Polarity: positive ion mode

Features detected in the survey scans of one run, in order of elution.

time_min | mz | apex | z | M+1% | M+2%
16.35 | 611.609 | 1.4e1 | - | - | -
16.35 | 592.591 | 3.3e1 | - | - | -
16.35 | 582.584 | 2.9e1 | - | - | -
16.35 | 648.636 | 2.4e1 | - | - | -
16.35 | 643.575 | 1.5e1 | - | - | -
16.35 | 250.182 | 1.5e1 | - | - | -
16.36 | 674.655 | 1.9e1 | - | - | -
16.36 | 157.086 | 1.2e1 | - | - | -
16.36 | 542.569 | 1.2e1 | - | - | -
16.36 | 124.093 | 1.1e1 | - | - | -
16.36 | 729.700 | 7.1e0 | - | - | -
16.38 | 636.638 | 2.7e1 | - | - | -
16.38 | 635.632 | 2.0e1 | - | - | -
16.38 | 112.086 | 1.3e1 | - | - | -
16.38 | 694.696 | 8.1e0 | - | - | -
16.39 | 604.574 | 3.0e1 | - | - | -
16.39 | 554.576 | 2.3e1 | - | - | -
16.39 | 652.670 | 2.0e1 | - | - | -
16.39 | 182.965 | 1.7e1 | - | - | -
16.39 | 692.706 | 1.5e1 | - | - | -
16.40 | 630.601 | 2.6e1 | - | - | -
16.40 | 140.995 | 2.5e1 | - | - | -
16.40 | 574.544 | 2.3e1 | - | - | -
16.40 | 141.986 | 2.2e1 | - | - | -
16.40 | 102.094 | 1.2e1 | - | - | -
16.40 | 171.154 | 1.2e1 | - | - | -
16.41 | 618.583 | 3.1e1 | - | - | -
16.41 | 582.607 | 2.7e1 | - | - | -
16.41 | 676.680 | 2.3e1 | - | - | -
16.41 | 547.495 | 1.3e1 | - | - | -
16.41 | 505.439 | 9.1e0 | - | - | -
16.41 | 576.560 | 3.2e1 | - | - | -
16.41 | 141.955 | 7.6e0 | - | - | -
16.42 | 538.532 | 2.5e1 | - | - | -
16.42 | 638.219 | 2.0e1 | - | - | -
16.42 | 563.519 | 2.0e1 | - | - | -
16.42 | 136.026 | 1.7e1 | - | - | -
16.42 | 186.987 | 1.4e1 | - | - | -
16.42 | 100.014 | 9.9e0 | - | - | -
16.43 | 605.587 | 2.6e1 | - | - | -
16.43 | 243.887 | 2.2e1 | - | - | -
16.43 | 676.659 | 2.0e1 | - | - | -
16.43 | 688.679 | 1.7e1 | - | - | -
16.43 | 561.513 | 1.7e1 | - | - | -
16.43 | 245.884 | 1.5e1 | - | - | -
16.44 | 143.962 | 3.5e1 | - | - | -
16.44 | 588.547 | 2.2e1 | - | - | -
16.44 | 656.621 | 1.4e1 | - | - | -
16.44 | 518.473 | 8.1e0 | - | - | -
16.44 | 407.324 | 7.1e0 | - | - | -
16.45 | 573.519 | 1.5e1 | - | - | -
16.45 | 682.629 | 1.1e1 | - | - | -
16.46 | 593.586 | 2.6e1 | - | - | -
16.46 | 674.654 | 2.4e1 | - | - | -
16.46 | 512.519 | 2.1e1 | - | - | -
16.46 | 927.263 | 9.1e0 | - | - | -
16.47 | 578.563 | 3.3e1 | - | - | -
16.47 | 453.788 | 2.0e1 | - | - | -
16.47 | 157.088 | 1.6e1 | - | - | -
16.47 | 149.023 | 1.4e1 | - | - | -
16.48 | 568.579 | 3.4e1 | - | - | -
16.48 | 634.629 | 3.2e1 | - | - | -
16.48 | 273.171 | 2.8e1 | - | - | -
16.48 | 413.266 | 2.4e1 | - | - | -
16.48 | 484.483 | 1.8e1 | - | - | -
16.48 | 157.082 | 1.2e1 | - | - | -
16.48 | 527.549 | 1.2e1 | - | - | -
16.49 | 591.561 | 2.5e1 | - | - | -
16.49 | 547.322 | 5.1e0 | - | - | -
16.50 | 662.658 | 2.1e1 | - | - | -
16.50 | 147.934 | 1.3e1 | - | - | -
16.50 | 609.487 | 7.2e0 | - | - | -
16.51 | 648.639 | 3.1e1 | - | - | -
16.51 | 581.561 | 2.4e1 | - | - | -
16.51 | 706.704 | 1.9e1 | - | - | -
16.51 | 140.993 | 1.7e1 | - | - | -
16.51 | 547.498 | 1.4e1 | - | - | -
16.51 | 675.659 | 9.1e0 | - | - | -
16.52 | 664.671 | 2.5e1 | - | - | -
16.52 | 588.561 | 1.8e1 | - | - | -
16.52 | 549.518 | 1.7e1 | - | - | -
16.52 | 645.609 | 1.4e1 | - | - | -
16.52 | 698.642 | 1.0e1 | - | - | -
16.52 | 562.547 | 2.1e1 | - | - | -
16.52 | 508.493 | 1.9e1 | - | - | -
16.52 | 112.092 | 1.4e1 | - | - | -
16.53 | 103.958 | 3.1e1 | - | - | -
16.53 | 551.537 | 2.4e1 | - | - | -
16.53 | 406.327 | 2.1e1 | - | - | -
16.53 | 215.129 | 2.1e1 | - | - | -
16.53 | 577.558 | 2.0e1 | - | - | -
16.53 | 553.557 | 2.0e1 | - | - | -
16.54 | 538.531 | 3.4e1 | - | - | -
16.54 | 124.088 | 1.2e1 | - | - | -
16.54 | 484.491 | 1.0e1 | - | - | -
16.55 | 566.563 | 3.4e1 | - | - | -
16.55 | 678.700 | 1.5e1 | - | - | -
16.55 | 572.526 | 1.3e1 | - | - | -
16.55 | 129.992 | 9.1e0 | - | - | -
16.55 | 736.751 | 7.1e0 | - | - | -
